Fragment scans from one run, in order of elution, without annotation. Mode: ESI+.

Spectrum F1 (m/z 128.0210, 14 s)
Dominant (above 40% of base peak)	105.005, 123.016, 86.993
Intermediate (10-40%)	100.025, 118.036
Minor (below 10%)	124.017, 82.013, 119.040, 96.988, 106.005, 117.977, 99.927, 102.025, 122.956

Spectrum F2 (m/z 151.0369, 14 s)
Dominant (above 40% of base peak)	123.016, 105.005, 86.994, 118.036, 100.026
Intermediate (10-40%)	128.021, 82.016, 146.031
Minor (below 10%)	110.013, 96.990, 87.997, 119.040, 124.998, 124.016

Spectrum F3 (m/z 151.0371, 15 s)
Dominant (above 40% of base peak)	123.015, 105.005, 86.994, 100.027, 118.038, 82.016
Intermediate (10-40%)	128.022, 146.033, 96.990, 106.003, 83.017
Minor (below 10%)	124.998, 120.010, 102.023

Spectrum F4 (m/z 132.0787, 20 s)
Dominant (above 40% of base peak)	90.057, 132.079
Intermediate (10-40%)	87.058
Minor (below 10%)	114.068, 87.081, 86.072

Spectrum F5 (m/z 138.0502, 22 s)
Dominant (above 40% of base peak)	110.037, 119.037
Intermediate (10-40%)	94.042, 138.050, 82.042, 120.040
Minor (below 10%)	111.040, 128.047, 92.026, 112.053, 79.024, 93.011, 83.042

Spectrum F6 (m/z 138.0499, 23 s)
Dominant (above 40% of base peak)	110.037, 119.037, 94.042
Intermediate (10-40%)	138.050, 82.042, 120.038, 111.039
Minor (below 10%)	120.024, 92.026, 95.043, 83.026, 93.011

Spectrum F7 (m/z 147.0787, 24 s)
Dominant (above 40% of base peak)	84.047
Intermediate (10-40%)	84.082, 130.051, 102.059
Minor (below 10%)	87.045, 119.052, 130.085, 100.024, 85.032, 103.023

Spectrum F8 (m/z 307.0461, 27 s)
Dominant (above 40% of base peak)	84.046
Intermediate (10-40%)	76.023, 85.043, 130.052, 231.042, 185.041, 142.039
Minor (below 10%)	235.020, 131.046, 179.049, 80.051, 177.034, 135.054, 116.018

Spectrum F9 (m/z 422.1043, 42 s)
Dominant (above 40% of base peak)	137.048, 329.041
Intermediate (10-40%)	211.014, 229.024
Minor (below 10%)	208.975, 311.033, 257.057, 330.041, 217.028, 306.953, 183.987, 193.006, 91.056, 193.094

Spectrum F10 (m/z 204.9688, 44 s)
Dominant (above 40% of base peak)	85.030
Intermediate (10-40%)	84.079, 117.939, 133.007, 113.004, 123.967, 118.942
Minor (below 10%)	132.965

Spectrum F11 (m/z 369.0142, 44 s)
Dominant (above 40% of base peak)	137.047
Intermediate (10-40%)	192.982, 208.978, 210.994, 226.990
Minor (below 10%)	236.966, 138.046, 136.065, 84.963, 110.042, 209.973, 193.004, 178.930, 119.040

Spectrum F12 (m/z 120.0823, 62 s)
Dominant (above 40% of base peak)	103.056, 120.084
Intermediate (10-40%)	105.044, 95.054, 91.056
Minor (below 10%)	77.042, 99.005, 80.054, 92.056, 102.088, 96.996, 102.057, 102.109

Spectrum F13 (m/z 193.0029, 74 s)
Dominant (above 40% of base peak)	84.960, 90.951
Intermediate (10-40%)	102.949, 164.988, 137.014, 107.050, 108.959, 138.990, 135.043, 100.991, 145.932, 97.010, 146.972, 95.049

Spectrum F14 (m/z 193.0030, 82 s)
Dominant (above 40% of base peak)	84.960
Intermediate (10-40%)	135.045, 90.948, 120.979, 107.048, 108.961, 109.979, 137.062, 153.017, 171.030
Minor (below 10%)	138.992, 162.969, 98.060, 100.995

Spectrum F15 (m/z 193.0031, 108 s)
Dominant (above 40% of base peak)	84.961, 107.050
Intermediate (10-40%)	159.986, 105.044, 102.972, 132.985, 120.044, 183.019, 174.996, 117.970, 98.976, 105.071, 134.013, 155.023

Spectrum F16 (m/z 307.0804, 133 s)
Dominant (above 40% of base peak)	136.064, 152.057
Intermediate (10-40%)	84.084, 119.039, 153.044, 84.048, 110.071, 130.101, 149.073, 95.050, 109.053, 154.057, 128.049, 171.991

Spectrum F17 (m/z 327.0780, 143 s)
Dominant (above 40% of base peak)	134.050
Intermediate (10-40%)	247.127, 84.047, 95.053, 83.090, 128.064, 175.073, 98.992, 188.122, 239.070, 107.047, 232.098, 113.969, 132.993

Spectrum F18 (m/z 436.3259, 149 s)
Dominant (above 40% of base peak)	159.126, 76.043, 84.068, 162.065, 116.047
Intermediate (10-40%)	87.052, 287.220, 143.128, 434.308, 89.084, 290.220, 89.029, 436.328, 86.121

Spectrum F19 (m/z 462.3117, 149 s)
Dominant (above 40% of base peak)	84.069, 177.081, 76.043, 131.080, 85.064
Intermediate (10-40%)	93.097, 130.084, 162.063, 462.315, 179.096, 95.112, 89.086, 231.105, 230.181

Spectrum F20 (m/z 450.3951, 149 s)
Dominant (above 40% of base peak)	89.085, 184.126
Intermediate (10-40%)	104.138, 99.010, 86.121, 133.119, 125.030, 91.079, 177.165, 80.079, 143.050, 115.085, 116.049, 150.039

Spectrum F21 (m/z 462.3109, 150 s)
Dominant (above 40% of base peak)	84.068, 177.081, 85.064, 76.043, 130.085
Intermediate (10-40%)	462.314, 131.081, 95.112, 162.065, 76.063, 230.179, 116.047, 113.064, 109.130

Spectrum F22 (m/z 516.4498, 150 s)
Dominant (above 40% of base peak)	89.084
Intermediate (10-40%)	133.121, 87.069, 177.161, 221.198, 513.411, 84.067
Minor (below 10%)	116.051, 513.911, 251.143, 142.075, 91.081, 107.099, 85.064

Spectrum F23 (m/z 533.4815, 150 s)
Dominant (above 40% of base peak)	89.085
Intermediate (10-40%)	133.122, 87.069, 177.160
Minor (below 10%)	163.072, 90.089, 184.119, 84.103, 155.143, 124.116, 181.088, 251.142, 91.078, 116.051

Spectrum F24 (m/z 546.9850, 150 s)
Dominant (above 40% of base peak)	89.085
Intermediate (10-40%)	87.068, 133.122, 177.160
Minor (below 10%)	546.978, 221.200, 124.115, 265.233, 84.067, 243.220, 155.142, 125.095, 179.049, 86.120

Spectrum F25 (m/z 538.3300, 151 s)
Dominant (above 40% of base peak)	89.062
Intermediate (10-40%)	133.088, 177.114, 87.045
Minor (below 10%)	107.073, 124.082, 90.065, 207.052, 221.139, 102.070, 185.103, 80.056, 99.017, 137.010

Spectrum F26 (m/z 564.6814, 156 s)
Dominant (above 40% of base peak)	89.062, 87.047
Intermediate (10-40%)	177.116, 133.089, 184.075
Minor (below 10%)	124.083, 80.056, 86.099, 104.109, 123.057, 90.064, 125.000, 160.043, 133.065

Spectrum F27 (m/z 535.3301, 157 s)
Dominant (above 40% of base peak)	89.062
Intermediate (10-40%)	87.045, 133.089, 177.112, 124.085
Minor (below 10%)	88.051, 115.077, 107.073, 181.040, 90.065, 402.020, 147.043, 79.058, 157.123

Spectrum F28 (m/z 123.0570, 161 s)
Dominant (above 40% of base peak)	80.052, 123.056
Intermediate (10-40%)	78.036, 96.045
Minor (below 10%)	106.033

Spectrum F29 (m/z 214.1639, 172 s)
Dominant (above 40% of base peak)	79.023
Intermediate (10-40%)	77.006, 95.020, 125.988, 85.072, 99.063, 147.087, 115.061, 78.040, 172.915, 195.137, 104.965, 99.044, 85.044

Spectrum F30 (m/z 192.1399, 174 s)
Dominant (above 40% of base peak)	119.052, 91.056, 192.141
Intermediate (10-40%)	109.068
Minor (below 10%)	119.031, 120.058, 79.023, 149.090, 92.059, 150.958, 117.077, 93.040

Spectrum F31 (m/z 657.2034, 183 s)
Dominant (above 40% of base peak)	498.151, 557.164, 616.178
Intermediate (10-40%)	499.154, 617.182, 558.167, 497.144, 483.128
Minor (below 10%)	500.153, 555.167, 496.156, 559.177, 618.181, 614.179

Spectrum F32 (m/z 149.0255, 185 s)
Dominant (above 40% of base peak)	149.024, 121.035
Intermediate (10-40%)	111.046, 93.073, 84.050, 81.069, 90.949, 122.033
Minor (below 10%)	121.004, 107.944

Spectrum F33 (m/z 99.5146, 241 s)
Dominant (above 40% of base peak)	97.013
Intermediate (10-40%)	84.949
Minor (below 10%)	75.937, 92.949, 74.939

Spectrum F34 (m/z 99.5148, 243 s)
Dominant (above 40% of base peak)	97.012, 94.946, 88.007, 95.006
Intermediate (10-40%)	89.955, 74.941

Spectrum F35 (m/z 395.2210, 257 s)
Dominant (above 40% of base peak)	116.974
Intermediate (10-40%)	176.985, 131.001, 118.967, 189.006, 174.992, 161.012, 133.000, 126.969, 140.985, 184.988, 191.006, 183.031, 167.039

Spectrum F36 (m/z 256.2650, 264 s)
Dominant (above 40% of base peak)	256.267
Intermediate (10-40%)	84.083, 115.967, 139.979
Minor (below 10%)	156.162, 211.889, 140.146, 94.945, 117.023, 92.950, 115.021, 238.252, 74.941, 215.228

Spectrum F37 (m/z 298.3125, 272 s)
Dominant (above 40% of base peak)	298.315
Intermediate (10-40%)	166.098, 164.979, 92.949, 136.062
Minor (below 10%)	74.938, 190.156, 213.081, 91.058, 99.014, 115.966, 110.952, 257.967, 262.107

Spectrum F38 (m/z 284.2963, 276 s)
Dominant (above 40% of base peak)	284.299, 116.971
Intermediate (10-40%)	93.073, 92.950, 201.045, 84.085, 118.972, 108.080, 133.977, 220.870, 240.156
Minor (below 10%)	225.906, 110.963, 262.893

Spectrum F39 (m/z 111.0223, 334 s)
Dominant (above 40% of base peak)	106.018
Intermediate (10-40%)	97.009, 92.052, 88.006, 97.954, 105.933, 95.024
Minor (below 10%)	102.952, 98.007

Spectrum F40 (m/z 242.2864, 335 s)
Dominant (above 40% of base peak)	242.287
Intermediate (10-40%)	226.893, 119.060, 113.062, 131.030, 134.964
Minor (below 10%)	90.953, 158.069, 199.155, 113.017

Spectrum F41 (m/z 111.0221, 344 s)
Dominant (above 40% of base peak)	97.012, 106.017
Intermediate (10-40%)	88.004, 92.047
Minor (below 10%)	93.955

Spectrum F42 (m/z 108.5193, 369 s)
Dominant (above 40% of base peak)	97.012, 106.016
Intermediate (10-40%)	84.005, 93.012, 102.014, 96.993, 96.892

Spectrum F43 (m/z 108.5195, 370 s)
Dominant (above 40% of base peak)	106.017, 97.011
Intermediate (10-40%)	88.005, 84.005, 102.959, 105.998, 74.939, 93.059
Minor (below 10%)	105.926

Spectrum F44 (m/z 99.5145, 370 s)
Dominant (above 40% of base peak)	97.012
Intermediate (10-40%)	93.948
Minor (below 10%)	98.008

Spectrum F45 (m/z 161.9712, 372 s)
Dominant (above 40% of base peak)	116.974
Intermediate (10-40%)	126.977, 91.056, 132.957
Minor (below 10%)	102.962, 115.961, 124.946, 99.898, 134.985, 126.941, 118.970, 134.956, 81.072, 148.087

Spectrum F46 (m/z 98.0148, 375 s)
Dominant (above 40% of base peak)	84.003, 75.000
Intermediate (10-40%)	86.943, 93.960, 74.941, 75.040, 93.009

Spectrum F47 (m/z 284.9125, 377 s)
Dominant (above 40% of base peak)	228.894, 92.950, 74.941, 133.976, 230.893
Intermediate (10-40%)	233.902, 220.872, 246.903, 238.883, 115.965, 252.909, 94.945, 229.901, 116.973

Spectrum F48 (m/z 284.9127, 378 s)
Dominant (above 40% of base peak)	228.895
Intermediate (10-40%)	92.951, 74.940, 90.950, 226.894, 94.946, 115.966, 229.899, 210.887, 108.961, 227.893, 76.935, 261.895, 116.975

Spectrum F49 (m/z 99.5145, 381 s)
Dominant (above 40% of base peak)	97.013, 96.014, 74.940, 88.005, 87.004
Intermediate (10-40%)	90.949, 94.009, 93.957

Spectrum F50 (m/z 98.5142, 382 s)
Dominant (above 40% of base peak)	87.006
Intermediate (10-40%)	93.011, 83.871, 96.015, 79.997, 90.941
Minor (below 10%)	90.036, 88.006

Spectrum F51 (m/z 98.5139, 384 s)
Dominant (above 40% of base peak)	96.010, 97.011
Intermediate (10-40%)	84.002, 87.988, 90.952, 91.929, 80.971

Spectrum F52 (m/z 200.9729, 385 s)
Dominant (above 40% of base peak)	90.950
Intermediate (10-40%)	128.951, 89.941, 108.959, 132.959, 114.954, 107.950, 114.971, 133.968, 88.955, 108.880, 126.967, 155.977, 135.950

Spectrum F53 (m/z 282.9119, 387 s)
Dominant (above 40% of base peak)	226.896, 90.951, 208.881, 210.901
Intermediate (10-40%)	191.884, 108.958, 126.970, 231.902, 254.887, 113.964, 236.882, 188.873, 131.976, 100.940

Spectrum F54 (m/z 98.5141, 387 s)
Dominant (above 40% of base peak)	96.012, 87.006, 90.949
Intermediate (10-40%)	97.012, 84.003, 91.950

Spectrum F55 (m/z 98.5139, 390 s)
Dominant (above 40% of base peak)	96.013, 90.950, 87.005
Intermediate (10-40%)	84.004, 93.009, 97.012, 77.998
Minor (below 10%)	91.949

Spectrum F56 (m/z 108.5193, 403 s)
Dominant (above 40% of base peak)	96.011, 87.006
Intermediate (10-40%)	95.017, 85.006, 93.012, 86.979, 90.948
Minor (below 10%)	88.954, 74.978, 98.950, 99.951, 88.008, 90.904, 89.967

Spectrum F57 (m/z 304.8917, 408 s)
Dominant (above 40% of base peak)	198.900, 226.893, 215.904, 213.883, 180.884, 111.870, 181.898, 231.895, 216.898
Intermediate (10-40%)	177.864, 190.875, 195.874, 214.901, 90.950

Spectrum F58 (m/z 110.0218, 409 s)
Dominant (above 40% of base peak)	96.011, 87.006
Intermediate (10-40%)	105.016
Minor (below 10%)	86.008, 95.014, 99.951, 78.000, 90.951, 97.011, 88.010, 104.015, 107.949, 98.950, 74.999

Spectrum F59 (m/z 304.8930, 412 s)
Dominant (above 40% of base peak)	180.892, 198.901, 226.897, 213.885, 215.903, 179.886, 190.876
Intermediate (10-40%)	90.949, 231.895, 173.874, 188.878, 108.963, 163.886, 111.869

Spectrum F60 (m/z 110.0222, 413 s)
Dominant (above 40% of base peak)	96.011, 87.006
Intermediate (10-40%)	105.017
Minor (below 10%)	90.950, 95.014, 99.952, 106.017, 86.010, 97.013, 78.000

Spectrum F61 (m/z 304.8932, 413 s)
Dominant (above 40% of base peak)	198.901, 215.905, 226.893, 213.889, 231.900, 214.895, 180.888, 208.885, 108.960
Intermediate (10-40%)	90.950, 161.869, 177.871, 197.888, 180.942

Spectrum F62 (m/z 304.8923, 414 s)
Dominant (above 40% of base peak)	226.895, 213.888, 180.888, 215.906
Intermediate (10-40%)	181.898, 208.887, 198.903, 173.872, 162.877, 197.891, 253.886, 231.891, 214.897, 131.975

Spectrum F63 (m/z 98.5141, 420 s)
Dominant (above 40% of base peak)	96.011, 87.007, 90.950
Minor (below 10%)	95.015, 78.001, 88.954, 74.999, 84.003, 94.013, 93.012, 86.010, 74.954

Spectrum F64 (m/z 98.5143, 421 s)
Dominant (above 40% of base peak)	96.011, 87.006, 90.951
Minor (below 10%)	95.014, 75.003, 93.015, 86.010, 78.000, 84.004, 91.949, 87.072, 92.950, 81.938

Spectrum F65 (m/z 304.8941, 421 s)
Dominant (above 40% of base peak)	180.888, 215.903, 213.888, 198.904, 226.894, 197.893, 111.871, 231.901
Intermediate (10-40%)	179.883, 214.899, 195.876, 253.885, 177.870, 163.888

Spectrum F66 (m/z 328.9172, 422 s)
Dominant (above 40% of base peak)	226.896
Intermediate (10-40%)	208.887, 180.890, 198.901, 190.876, 282.886, 224.903, 196.883, 219.880, 215.906, 225.900, 264.876, 214.894, 179.887

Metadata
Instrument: maXis
Run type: pooled QC
Study: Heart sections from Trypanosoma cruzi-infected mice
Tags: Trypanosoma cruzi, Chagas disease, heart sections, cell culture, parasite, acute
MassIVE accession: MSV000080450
